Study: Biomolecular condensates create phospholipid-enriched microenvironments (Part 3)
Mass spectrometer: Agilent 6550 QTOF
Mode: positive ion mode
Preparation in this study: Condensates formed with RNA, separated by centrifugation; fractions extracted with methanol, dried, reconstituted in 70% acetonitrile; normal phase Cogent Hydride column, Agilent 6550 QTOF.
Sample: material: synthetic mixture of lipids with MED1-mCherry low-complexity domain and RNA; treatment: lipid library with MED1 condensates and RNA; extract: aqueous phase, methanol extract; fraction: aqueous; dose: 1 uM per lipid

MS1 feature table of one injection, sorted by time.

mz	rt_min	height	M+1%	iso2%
305.247	17.71	4.0e3	-	-
155.077	17.71	2.5e3	-	-
331.222	17.71	2.5e3	-	-
115.086	17.71	2.4e3	-	-
155.107	17.71	2.4e3	-	-
148.982	17.71	2.2e3	-	-
137.097	17.71	2.0e3	-	-
365.256	17.72	2.4e3	-	-
285.132	17.72	2.4e3	-	-
215.163	17.72	2.3e3	-	-
203.143	17.72	2.2e3	-	-
298.243	17.72	2.1e3	-	-
175.111	17.72	2.0e3	-	-
133.097	17.74	1.8e4	-	-
341.270	17.74	4.0e3	-	-
102.055	17.74	3.2e3	-	-
239.090	17.74	3.1e3	-	-
695.098	17.76	1.6e4	-	-
354.240	17.76	2.3e3	-	-
319.187	17.76	2.1e3	-	-
167.079	17.77	5.1e3	-	-
300.223	17.77	2.5e3	-	-
292.273	17.77	2.3e3	-	-
243.164	17.77	2.0e3	-	-
250.225	17.77	1.7e3	-	-
259.199	17.79	4.0e3	-	-
369.342	17.79	2.3e3	-	-
529.925	17.79	2.1e3	-	-
259.165	17.81	3.5e3	-	-
712.412	17.81	1.9e3	-	-
260.188	17.81	1.9e3	-	-
314.901	17.81	1.8e3	-	-
159.001	17.82	1.1e4	-	-
292.960	17.82	3.4e3	-	-
290.146	17.82	2.7e3	-	-
182.970	17.82	2.3e3	-	-
123.081	17.82	1.9e3	-	-
286.237	17.82	1.7e3	-	-
76.997	17.84	1.5e4	-	-
280.207	17.84	2.5e3	-	-
257.076	17.84	2.3e3	-	-
201.112	17.84	2.2e3	-	-
181.123	17.84	1.9e3	-	-
289.246	17.86	3.7e3	-	-
217.082	17.86	3.4e3	-	-
256.999	17.86	3.3e3	-	-
740.063	17.86	3.2e3	-	-
361.022	17.86	2.5e3	-	-
264.242	17.86	1.9e3	-	-
259.017	17.87	6.0e3	-	-
228.985	17.87	2.7e3	-	-
275.170	17.87	2.6e3	-	-
278.265	17.87	2.6e3	-	-
341.305	17.87	2.4e3	-	-
331.024	17.87	2.1e3	-	-
339.066	17.91	5.6e3	-	-
301.213	17.91	5.2e3	-	-
404.011	17.91	2.5e3	-	-
360.905	17.91	2.2e3	-	-
179.143	17.91	2.1e3	-	-
430.189	17.91	2.0e3	-	-
443.340	17.91	1.7e3	-	-
366.997	17.92	7.4e3	-	-
222.962	17.92	3.5e3	-	-
323.007	17.92	3.3e3	-	-
355.223	17.92	3.0e3	-	-
219.936	17.92	3.0e3	-	-
261.221	17.92	2.7e3	-	-
201.149	17.92	2.2e3	-	-
128.953	17.94	9.5e3	-	-
471.057	17.94	4.1e3	-	-
718.082	17.94	3.9e3	-	-
598.956	17.94	3.2e3	-	-
531.003	17.94	2.6e3	-	-
554.991	17.94	2.5e3	-	-
353.082	17.94	2.5e3	-	-
250.223	17.94	2.4e3	-	-
199.134	17.94	2.4e3	-	-
111.054	17.94	2.2e3	-	-
338.065	17.96	2.5e4	-	-
753.078	17.96	3.6e3	-	-
227.128	17.96	3.4e3	-	-
567.015	17.96	2.3e3	-	-
501.006	17.97	7.2e3	-	-
448.999	17.97	5.0e3	-	-
300.939	17.97	3.7e3	-	-
202.991	17.97	2.9e3	-	-
443.001	17.97	2.7e3	-	-
353.170	17.97	2.3e3	-	-
437.189	17.97	1.9e3	-	-
208.133	17.97	1.9e3	-	-
433.005	17.99	1.4e4	-	-
761.044	17.99	7.9e3	-	-
258.949	17.99	5.3e3	-	-
144.985	17.99	5.1e3	-	-
285.241	17.99	4.4e3	-	-
576.973	17.99	4.0e3	-	-
271.003	17.99	3.6e3	-	-
289.246	17.99	3.3e3	-	-
363.251	17.99	3.2e3	-	-
